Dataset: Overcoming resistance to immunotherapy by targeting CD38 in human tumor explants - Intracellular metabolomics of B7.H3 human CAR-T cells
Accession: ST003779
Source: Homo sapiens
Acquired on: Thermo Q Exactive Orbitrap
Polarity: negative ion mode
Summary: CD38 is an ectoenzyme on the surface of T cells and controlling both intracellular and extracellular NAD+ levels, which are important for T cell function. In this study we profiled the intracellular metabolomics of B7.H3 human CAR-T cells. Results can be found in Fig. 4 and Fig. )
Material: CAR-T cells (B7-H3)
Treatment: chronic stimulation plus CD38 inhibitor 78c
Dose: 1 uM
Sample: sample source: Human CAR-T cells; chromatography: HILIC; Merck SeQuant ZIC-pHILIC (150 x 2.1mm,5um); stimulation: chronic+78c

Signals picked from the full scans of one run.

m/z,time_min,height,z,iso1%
165.030,3.25,3.6e5,-,-
199.025,3.25,3.4e5,-,-
276.931,3.25,2.7e5,-,-
214.035,3.25,2.7e5,-,-
132.929,3.25,1.9e5,-,-
380.905,3.25,1.7e5,-,-
83.014,3.27,9.7e5,-,-
253.046,3.27,3.8e5,-,-
229.039,3.29,4.4e5,-,-
298.913,3.29,3.2e5,-,-
207.041,3.31,2.4e5,-,-
163.062,3.32,1.4e6,-,-
122.036,3.32,1.4e6,-,-
136.051,3.32,1.3e6,-,-
134.036,3.32,1.2e6,-,-
175.062,3.32,9.2e5,-,-
133.052,3.32,8.0e5,-,-
171.067,3.32,7.7e5,-,-
107.025,3.32,7.4e5,-,-
125.035,3.32,7.2e5,-,-
108.020,3.32,7.2e5,-,-
82.041,3.32,7.1e5,-,-
91.030,3.32,7.0e5,-,-
124.051,3.32,7.0e5,-,-
157.052,3.32,6.8e5,-,-
118.041,3.32,6.2e5,-,-
111.020,3.32,6.0e5,-,-
149.047,3.32,5.9e5,-,-
147.067,3.32,5.9e5,-,-
150.067,3.32,5.6e5,-,-
159.067,3.32,5.6e5,-,-
189.078,3.32,5.6e5,-,-
120.057,3.32,5.5e5,-,-
152.046,3.32,5.3e5,-,-
110.036,3.32,5.1e5,-,-
186.078,3.32,4.8e5,-,-
164.046,3.32,4.7e5,-,-
177.078,3.32,4.6e5,-,-
97.041,3.32,4.6e5,-,-
202.073,3.32,4.5e5,-,-
162.067,3.32,4.5e5,-,-
166.062,3.32,4.5e5,-,-
113.035,3.32,4.4e5,-,-
187.062,3.32,4.4e5,-,-
92.025,3.32,4.3e5,-,-
160.051,3.32,4.0e5,-,-
191.057,3.32,3.7e5,-,-
212.056,3.32,3.7e5,-,-
160.063,3.32,3.7e5,-,-
150.031,3.32,3.7e5,-,-
173.047,3.32,3.6e5,-,-
138.067,3.32,3.5e5,-,-
216.089,3.32,3.5e5,-,-
172.063,3.32,3.4e5,-,-
138.031,3.32,3.4e5,-,-
190.073,3.32,3.3e5,-,-
177.042,3.32,3.3e5,-,-
178.062,3.32,3.2e5,-,-
146.036,3.32,3.2e5,-,-
201.078,3.32,3.2e5,-,-
176.046,3.32,3.1e5,-,-
198.078,3.32,3.1e5,-,-
225.089,3.32,3.0e5,-,-
214.073,3.32,2.9e5,-,-
110.025,3.32,2.8e5,-,-
162.031,3.32,2.8e5,-,-
96.009,3.32,2.8e5,-,-
158.047,3.32,2.8e5,-,-
108.057,3.32,2.7e5,-,-
194.057,3.32,2.6e5,-,-
114.019,3.32,2.6e5,-,-
127.051,3.32,2.6e5,-,-
173.083,3.32,2.6e5,-,-
188.057,3.32,2.5e5,-,-
180.078,3.32,2.4e5,-,-
228.089,3.32,2.4e5,-,-
185.057,3.32,2.2e5,-,-
241.084,3.32,2.2e5,-,-
217.073,3.32,2.0e5,-,-
190.062,3.32,2.0e5,-,-
155.046,3.32,1.8e5,-,-
176.057,3.32,1.8e5,-,-
139.015,3.32,1.8e5,-,-
94.030,3.32,1.7e5,-,-
170.046,3.32,1.7e5,-,-
237.051,3.34,3.5e5,-,-
153.030,3.34,2.2e5,-,-
232.924,3.36,9.1e5,-,-
166.998,3.36,8.5e5,-,-
257.030,3.36,5.8e5,1,11
130.041,3.36,3.9e5,-,-
223.024,3.36,2.8e5,-,-
226.035,3.36,1.9e5,-,-
194.940,3.36,1.7e5,-,-
135.030,3.42,6.9e5,-,-
217.035,3.42,3.5e5,-,-
161.009,3.42,3.3e5,-,-
193.062,3.44,7.6e5,-,-
117.019,3.44,5.0e5,-,-
89.024,3.44,4.6e5,-,-
